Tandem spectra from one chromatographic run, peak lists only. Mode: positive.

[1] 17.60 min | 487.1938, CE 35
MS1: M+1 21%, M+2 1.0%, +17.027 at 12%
mz,intensity
163.1414,2
181.1359,2
289.1462,1
307.1198,5
325.1462,100
441.0211,2
443.2398,1
451.1830,3
468.3220,1
469.1822,7

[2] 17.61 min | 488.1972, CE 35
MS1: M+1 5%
mz,intensity
163.0345,20
222.1620,8
229.9829,7
287.8462,28
289.9441,9
306.1340,25
308.0258,17
312.2069,9
323.1608,14
326.2635,100
339.6830,7
341.3349,16
342.2158,7
357.3053,10
367.3618,15
399.1154,11
407.1243,12
411.2649,7
423.1517,12
423.9889,7
427.9464,11
442.1846,26
445.6651,9
452.3176,11
460.3358,6
468.3657,6
470.1977,95
479.4543,8

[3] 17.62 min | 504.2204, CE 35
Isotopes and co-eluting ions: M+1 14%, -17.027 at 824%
mz,intensity
163.0768,5
167.0920,4
218.8904,4
268.8527,6
275.1956,4
302.9823,5
303.8732,9
312.2101,6
325.3780,7
328.0729,6
340.3802,4
342.0029,10
348.1620,9
357.3735,4
365.2874,8
371.4459,4
383.8286,5
397.8349,11
425.4887,6
444.8754,4
446.1490,4
456.1016,8
460.2587,5
461.0574,4
474.8500,11
486.2062,100
486.9711,29
488.4064,11

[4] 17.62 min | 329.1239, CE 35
mz,intensity
119.8779,6
156.1281,3
163.1417,5
174.9756,19
177.0402,12
179.1792,6
187.0735,7
190.1828,5
190.8710,6
202.0512,4
237.0516,3
238.8182,11
241.1378,4
248.9434,5
251.0190,66
253.0155,100
283.2188,8
284.1460,17
285.1720,12
286.0265,15
288.0418,5
292.1333,5
293.9420,4
297.3673,16
301.1162,23
311.0839,77
311.9750,8
320.2318,3

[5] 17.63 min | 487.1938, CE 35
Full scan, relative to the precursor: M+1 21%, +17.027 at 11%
mz,intensity
163.0437,10
181.1529,2
241.0581,1
271.1583,1
285.0408,2
289.2503,4
294.3363,2
303.3098,2
306.1604,5
307.1636,15
322.3923,1
325.2185,100
346.1429,1
355.2077,1
406.1325,2
433.2700,1
441.0318,13
443.2566,2
451.3757,3
469.1469,45
470.2151,1
477.6544,2

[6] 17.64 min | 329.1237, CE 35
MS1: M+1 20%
mz,intensity
120.1617,8
137.1461,5
155.1363,7
163.1570,13
167.1320,100
175.0930,17
177.1023,15
187.0707,13
191.0952,16
194.9199,8
205.0112,7
213.1462,7
233.1293,11
250.9670,53
253.0072,96
262.0455,15
263.2133,5
283.0770,10
284.1960,10
285.0856,14
286.0887,21
293.2428,7
297.0743,24
301.1682,34
311.0699,87
312.1982,13
319.9859,29
320.8673,5

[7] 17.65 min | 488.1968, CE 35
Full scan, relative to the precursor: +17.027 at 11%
mz,intensity
163.1345,6
164.0489,5
182.2232,5
227.7990,5
234.2379,5
240.2579,5
249.1006,9
270.2146,17
288.0785,84
290.1442,7
305.9681,100
308.0439,8
323.2587,12
324.7570,12
326.1472,51
367.1595,10
380.9699,6
399.1938,5
407.3230,5
423.8481,5
427.7591,9
442.0942,5
444.2629,6
452.1418,7
465.7533,6
470.1485,61
471.1409,12
478.8492,9

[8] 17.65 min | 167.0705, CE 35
mz,intensity
125.1433,100

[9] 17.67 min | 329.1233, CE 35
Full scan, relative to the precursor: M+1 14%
mz,intensity
136.9753,9
163.1410,7
167.2010,98
174.9722,11
176.8231,11
187.0172,8
191.1424,12
233.1885,13
238.0854,5
241.7905,7
250.9564,54
252.9731,100
256.9711,5
261.7969,20
275.0421,9
283.2338,16
284.0935,16
285.0466,16
286.1671,17
287.9050,7
293.0584,7
297.1724,15
298.0792,4
301.0935,19
311.1481,61
312.2512,8
320.0132,21
320.6730,6

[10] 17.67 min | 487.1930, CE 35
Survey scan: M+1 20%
mz,intensity
144.1400,2
163.1040,10
181.0852,2
245.7264,2
271.1673,3
273.0399,2
289.2088,3
305.9348,3
307.1711,11
318.2625,2
322.2695,2
325.2155,73
335.1437,2
355.1504,1
366.1056,6
380.0405,1
398.0931,8
402.4115,2
404.3927,2
405.0693,3
431.1051,2
433.0993,3
440.9972,6
443.0861,4
451.2123,10
469.1192,100
470.1500,2
478.5277,2

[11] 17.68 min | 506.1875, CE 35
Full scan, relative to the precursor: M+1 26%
mz,intensity
144.9932,6
150.0310,2
167.1824,3
175.2174,7
177.1833,58
191.1376,3
195.0421,100
219.1158,12
229.1254,12
237.0762,8
240.8782,4
243.0858,5
255.1075,5
258.8064,7
261.1718,2
273.1760,10
290.9332,4
294.3308,3
294.9941,3
308.9668,45
312.3282,8
326.0097,4
326.7679,14
338.7112,13
344.1474,6
374.0150,4
470.2671,3
488.1359,10

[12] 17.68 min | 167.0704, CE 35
mz,intensity
121.1637,2
125.1132,100
134.9957,1

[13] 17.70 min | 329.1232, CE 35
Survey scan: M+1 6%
mz,intensity
162.9734,6
167.1945,57
175.0831,22
177.1782,5
187.1725,4
191.1891,6
195.0062,4
204.9177,4
212.1172,6
230.2014,5
232.9991,7
251.0591,62
253.0048,100
257.1255,19
261.8939,60
262.7259,10
268.8742,8
279.1469,4
283.0141,4
284.1367,12
285.2111,17
286.1599,18
296.9456,7
301.1482,16
309.8630,4
311.1012,72
312.2437,9
319.9391,7

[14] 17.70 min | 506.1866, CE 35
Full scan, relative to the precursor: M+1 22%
mz,intensity
163.1964,4
175.1877,11
177.1312,74
191.2078,3
195.1277,100
218.9948,12
229.0963,8
237.2231,12
243.1326,5
255.2151,7
258.8898,6
260.9605,6
267.3054,3
273.1917,18
294.9995,7
309.0154,49
312.0641,14
327.1921,4
330.2508,4
335.8798,3
338.6863,22
344.2515,14
355.3886,4
356.3784,14
416.9475,3
470.4586,11
488.1091,16
497.1156,4

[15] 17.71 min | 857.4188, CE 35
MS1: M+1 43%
mz,intensity
293.2213,4
455.3200,1
457.3773,1
474.3729,5
531.3932,3
619.3337,1
636.3856,3
678.4056,2
695.3111,100
696.2807,2
840.3347,2

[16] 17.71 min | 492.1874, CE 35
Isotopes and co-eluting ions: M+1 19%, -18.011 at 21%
mz,intensity
163.1080,18
211.8537,8
285.2776,9
291.2992,7
295.1302,6
298.1224,13
307.1860,13
311.1643,8
312.0850,7
325.0951,7
326.9138,8
327.9289,10
330.1392,100
351.7750,11
360.2901,10
363.2137,18
372.2573,9
375.4363,8
384.9533,37
391.7495,39
411.2698,15
417.4187,7
455.9970,11
459.2943,11
464.0464,18
474.2185,56
477.7154,6
483.4267,30

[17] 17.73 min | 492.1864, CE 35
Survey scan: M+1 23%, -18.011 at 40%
mz,intensity
163.0679,9
179.0739,13
184.1368,9
195.0301,10
295.2472,9
297.7995,21
307.1464,24
312.3609,10
328.2155,17
329.2395,55
330.2330,100
363.3134,16
384.8723,48
385.9440,9
389.4644,11
392.1394,97
395.1529,10
421.6611,27
442.2274,9
443.2342,20
447.7542,12
450.9238,17
456.3284,17
457.0065,11
474.2577,81
475.1430,11
483.2789,15
484.1675,8

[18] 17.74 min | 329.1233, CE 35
mz,intensity
99.1024,8
100.1104,4
163.0520,5
166.9715,7
174.9270,27
177.1082,14
183.0637,6
214.1974,11
226.1286,6
242.9738,11
251.0717,75
253.0622,100
256.9816,11
262.1192,82
263.7563,10
264.8053,10
266.0847,8
282.1283,6
283.1609,8
285.3488,31
286.1138,12
290.1660,8
292.9835,4
297.3297,5
301.3736,7
311.2212,95
312.1116,4
319.9155,17

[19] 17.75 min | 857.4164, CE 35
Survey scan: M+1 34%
mz,intensity
293.2715,5
384.3719,2
455.3211,3
457.4326,1
474.4083,5
531.3837,3
619.4032,1
636.4001,2
678.4337,2
693.4570,2
695.4079,100
696.5452,1
839.4274,1
840.4439,2

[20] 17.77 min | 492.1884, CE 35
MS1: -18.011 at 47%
mz,intensity
195.0931,14
216.2189,6
247.1892,6
284.3250,16
285.2184,10
307.1174,13
328.2637,13
329.2582,34
330.2349,63
342.6646,7
353.1202,7
363.1150,8
374.3205,7
384.7180,16
385.4626,14
392.1583,22
396.7428,11
443.1092,14
448.3638,4
450.2464,6
451.1078,12
451.9799,5
453.9279,8
456.3124,19
464.0287,9
474.0994,100
475.0742,6
482.9583,9

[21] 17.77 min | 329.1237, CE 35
mz,intensity
123.0492,8
139.1046,9
165.0570,11
167.1278,8
175.0077,28
187.1256,12
215.1122,11
215.9742,11
224.8106,9
226.2881,8
243.0929,13
250.9304,74
252.9250,82
257.2104,100
262.0699,33
265.3213,9
270.2736,11
283.2527,19
285.3408,17
286.1790,49
289.1320,23
291.1787,12
301.0557,29
311.1080,54
312.2498,20
313.6728,21
314.7126,90
320.0992,31

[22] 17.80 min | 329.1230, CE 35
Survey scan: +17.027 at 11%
mz,intensity
137.1389,12
159.0622,6
164.2062,15
175.2175,15
182.8277,30
185.1382,7
191.2105,9
199.0953,21
213.1370,5
216.1429,6
217.9768,19
221.8592,11
234.0678,27
237.0133,7
240.2296,26
243.7993,20
253.0443,37
257.0890,100
259.2170,12
283.1189,29
285.1543,10
286.0475,79
290.0567,14
299.0909,12
300.7661,5
311.1650,83
312.2455,38
320.8499,52

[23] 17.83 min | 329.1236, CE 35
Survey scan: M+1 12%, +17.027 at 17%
mz,intensity
107.8899,8
130.1747,9
145.0054,7
154.1331,5
159.0608,13
201.9656,7
208.9976,46
210.0739,24
213.2061,19
229.1232,8
234.0443,21
241.1008,5
244.2255,14
252.9874,62
255.1618,5
257.2755,56
258.1043,20
259.2326,19
267.2543,13
283.1986,14
285.0310,22
286.0404,72
289.3213,45
301.1074,35
305.7174,51
310.3781,33
311.1504,100
319.8998,59

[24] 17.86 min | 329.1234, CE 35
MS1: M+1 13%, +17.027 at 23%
mz,intensity
136.9544,6
177.0853,5
182.9481,12
184.1069,27
201.1052,18
208.1001,9
210.1383,86
219.1184,5
241.9076,15
250.8761,11
254.2088,25
257.9302,28
261.2808,6
263.2415,4
275.1314,10
283.0765,31
284.2856,4
297.9298,5
299.2180,12
300.8163,5
301.9371,17
311.2885,100
312.1457,10
315.0421,11
319.3477,10

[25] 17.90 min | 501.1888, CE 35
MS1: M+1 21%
mz,intensity
160.1918,83
161.1351,4
163.0991,29
177.0306,53
181.1719,3
186.1711,3
202.0974,6
226.0965,4
238.1021,5
267.1863,28
303.2351,3
304.1855,4
307.1949,7
322.0560,100
325.1439,7
339.0827,35
346.2349,4
364.2782,8
374.1848,6
436.1625,13
447.1200,15
448.1719,10
454.2605,3
465.1140,10
466.0529,18
472.1865,5
483.2138,26
484.2160,55

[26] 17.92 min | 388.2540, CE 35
mz,intensity
370.6858,11
371.2949,100

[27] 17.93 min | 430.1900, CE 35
mz,intensity
157.1756,2
161.1239,5
163.0858,3
165.1686,4
177.0635,4
188.0963,3
206.2031,3
222.0342,4
234.1624,4
236.2458,2
238.1442,5
240.1310,6
250.1546,3
252.1392,7
256.3111,2
259.9484,5
264.2206,11
278.0727,3
282.0812,34
291.1953,21
351.2651,3
358.0936,3
376.2878,13
384.0459,3
385.3766,2
394.1306,41
412.2059,100
421.1700,5

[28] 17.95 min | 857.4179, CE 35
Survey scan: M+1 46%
mz,intensity
293.2449,2
474.3030,3
531.2860,2
678.3643,1
693.4238,1
695.3570,100

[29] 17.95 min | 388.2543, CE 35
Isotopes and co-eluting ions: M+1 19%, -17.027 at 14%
mz,intensity
371.1610,100

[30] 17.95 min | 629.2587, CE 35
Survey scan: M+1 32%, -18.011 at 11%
mz,intensity
202.1333,5
203.1103,7
233.1906,5
247.1071,20
269.2592,11
290.1472,10
296.0898,5
317.2434,15
320.1374,7
334.1373,12
361.1530,22
363.2244,5
365.1909,6
383.1775,12
404.1170,7
409.1876,6
430.1847,4
438.2476,6
448.0485,13
466.2050,5
471.1942,7
483.2587,22
555.9144,5
567.1864,13
585.1539,100
594.2085,5
611.1380,92
612.0974,31

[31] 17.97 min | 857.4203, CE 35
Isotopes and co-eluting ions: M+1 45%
mz,intensity
293.2631,1
474.3518,3
531.3252,2
695.3373,100

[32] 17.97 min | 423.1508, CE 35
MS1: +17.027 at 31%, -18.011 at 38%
mz,intensity
175.0779,5
186.9188,8
235.0843,11
255.1990,7
257.2807,23
260.3116,11
261.0207,21
264.2579,6
289.9883,8
292.0640,32
307.2575,23
315.2565,10
330.2837,13
334.6869,13
338.3555,13
345.0069,9
354.7239,19
361.7664,21
362.8743,6
365.2010,6
377.2043,64
386.7254,6
387.3395,23
391.2839,26
395.1893,32
404.1610,8
405.0550,100
406.1446,32

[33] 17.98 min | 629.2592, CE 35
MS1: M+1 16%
mz,intensity
203.1984,8
233.1090,4
247.1590,21
269.2151,11
290.3271,3
317.1345,22
320.2244,6
334.2187,6
361.1435,22
363.1100,9
365.1321,7
383.1327,10
391.0548,4
404.1699,8
409.1516,4
438.3051,5
448.0593,13
466.2587,6
471.2611,7
483.1845,25
538.2363,5
555.9750,3
567.1259,17
568.2204,6
585.1348,95
593.3734,4
611.1882,100
612.1726,31

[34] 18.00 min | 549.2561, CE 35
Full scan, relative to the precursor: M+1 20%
mz,intensity
207.1065,19
225.2029,33
302.0335,21
320.0088,10
369.0280,19
376.0775,9
385.0053,9
386.0926,14
387.1370,100
452.0791,10
453.0198,18
461.3461,28
475.0695,9
483.1914,17
484.0356,19
487.2926,9
493.1344,20
495.2294,13
500.0455,35
513.5255,12
520.0613,11
531.0566,93
532.5837,16
533.3215,18
534.7872,20
536.9868,27
539.9970,10
542.2927,23

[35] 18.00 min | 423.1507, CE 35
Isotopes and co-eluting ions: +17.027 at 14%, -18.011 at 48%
mz,intensity
150.9036,5
235.1831,7
260.0998,6
260.9682,18
289.3235,11
292.2497,17
293.1493,10
303.3356,6
316.2180,7
338.2278,12
343.3059,7
346.0848,5
347.3102,6
350.7275,22
355.0199,7
356.2258,6
363.0609,13
376.7538,5
377.3766,7
379.3935,8
388.2794,6
395.2494,10
404.4811,15
405.2663,100
408.7893,5
412.9117,22
414.1353,18
416.1258,5

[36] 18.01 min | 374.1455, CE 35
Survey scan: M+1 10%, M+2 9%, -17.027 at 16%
mz,intensity
145.1582,3
177.1581,51
180.1247,5
194.9871,100
211.9293,6
338.8394,4
356.4250,1

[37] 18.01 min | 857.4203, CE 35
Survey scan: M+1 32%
mz,intensity
293.2055,2
474.3018,3
531.3141,2
695.3582,100

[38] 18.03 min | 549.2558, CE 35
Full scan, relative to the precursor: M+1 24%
mz,intensity
206.9005,20
225.1612,16
229.2477,7
317.3782,7
354.6865,6
370.9938,40
385.3337,8
385.9896,8
387.0460,37
397.2582,15
410.7383,7
446.3116,13
461.1522,12
472.7319,11
483.7141,23
493.4642,7
500.2809,14
500.9442,8
502.7487,8
504.7817,7
512.1844,8
513.1844,20
514.3754,9
525.3624,26
531.1003,100
532.0250,10
539.9285,14
542.5324,13

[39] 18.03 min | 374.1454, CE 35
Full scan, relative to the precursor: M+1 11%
mz,intensity
144.9598,3
177.1000,46
180.1057,4
195.0367,100
211.9690,7
338.3284,1
339.0155,3
356.3480,2

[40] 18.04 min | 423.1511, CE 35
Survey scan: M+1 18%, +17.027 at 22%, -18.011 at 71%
mz,intensity
164.1517,3
195.1607,2
222.1495,2
224.1170,5
232.9553,3
260.7103,10
274.0295,3
283.0305,7
294.7243,2
318.0966,7
321.1904,6
333.2547,5
335.4063,6
342.0705,5
343.9413,8
347.1337,2
357.7843,2
358.7027,5
361.4323,3
369.0936,13
376.6537,13
377.3300,7
383.0262,3
386.4684,3
387.2486,3
404.9543,100
406.1008,6
413.7811,14

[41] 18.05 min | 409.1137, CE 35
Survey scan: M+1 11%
mz,intensity
136.9380,3
152.9368,3
195.0035,4
204.8358,4
229.0259,2
247.1667,100
261.1833,1
262.2112,2
292.1787,8
294.9616,1
305.2451,3
306.7128,2
311.3303,7
315.3163,12
319.0594,4
341.1635,3
343.3120,5
345.0063,1
349.1334,5
355.4056,5
363.1245,1
364.1842,6
369.7782,19
376.9425,7
381.3357,2
385.3427,6
391.3135,33
392.4017,7

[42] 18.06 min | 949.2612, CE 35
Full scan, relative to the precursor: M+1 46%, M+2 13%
mz,intensity
274.1071,1
302.1232,5
317.1370,82
479.0547,24
625.1232,3
787.0399,100

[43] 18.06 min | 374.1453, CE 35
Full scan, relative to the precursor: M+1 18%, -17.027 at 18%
mz,intensity
145.1123,2
177.1570,44
180.0413,4
195.0566,100
211.9670,7
310.1958,2
338.8673,6
356.1749,2

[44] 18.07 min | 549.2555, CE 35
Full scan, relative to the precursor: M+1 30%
mz,intensity
225.2375,33
282.2671,29
297.2664,30
366.2374,21
369.2845,75
371.2161,40
371.8635,24
379.1584,34
386.1838,29
387.0278,88
403.2914,31
426.2338,31
449.0511,71
487.7297,22
494.1667,24
499.0335,37
499.7941,50
504.0917,24
513.2993,100
514.4343,24
522.2648,23
523.5718,28
528.2915,26
531.2452,99
533.0499,23
536.9796,33
537.8519,26
539.7070,50

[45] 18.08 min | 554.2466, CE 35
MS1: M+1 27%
mz,intensity
165.1602,3
180.2197,5
195.1325,100
324.3522,1
342.2133,2
360.3912,3
378.3526,9
461.2833,1
518.2882,2
536.3485,7
542.4322,1

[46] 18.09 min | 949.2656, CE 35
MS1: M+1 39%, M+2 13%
mz,intensity
274.2027,1
302.1171,6
317.1046,78
479.0856,23
625.2617,2
787.0414,100

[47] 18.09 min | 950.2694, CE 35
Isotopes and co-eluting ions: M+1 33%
mz,intensity
274.1309,1
302.0373,7
303.0992,2
317.0677,84
318.1091,35
478.9793,18
480.1185,14
625.1365,1
626.0809,1
787.0012,51
788.0833,100

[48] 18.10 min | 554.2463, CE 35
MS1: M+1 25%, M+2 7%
mz,intensity
165.1808,3
180.1121,5
195.0784,100
324.2542,1
360.3315,4
378.3250,10
518.2684,2
536.2730,6
542.2932,1
547.5736,1

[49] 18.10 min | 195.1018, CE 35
mz,intensity
105.1361,2
133.1295,2
135.0916,4
138.1132,9
153.1887,1
163.1660,7
164.1516,9
165.1872,8
180.0508,100

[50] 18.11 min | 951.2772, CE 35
mz,intensity
302.1780,4
303.2125,3
304.2096,1
317.1188,57
318.1082,35
319.1058,23
479.0223,12
480.0886,12
481.0725,13
626.1481,1
787.0133,12
788.0744,27
789.1494,100

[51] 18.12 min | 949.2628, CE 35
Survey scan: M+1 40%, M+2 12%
mz,intensity
274.1391,1
302.0806,6
317.0889,81
479.1157,22
625.0820,1
787.0154,100

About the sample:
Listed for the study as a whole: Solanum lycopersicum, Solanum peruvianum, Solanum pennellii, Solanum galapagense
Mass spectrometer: LTQ-FT (Thermo Fisher Scientific)
Run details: organism: Solanum peruvianum; cultivar: LA0372; tissue: fruit
Project: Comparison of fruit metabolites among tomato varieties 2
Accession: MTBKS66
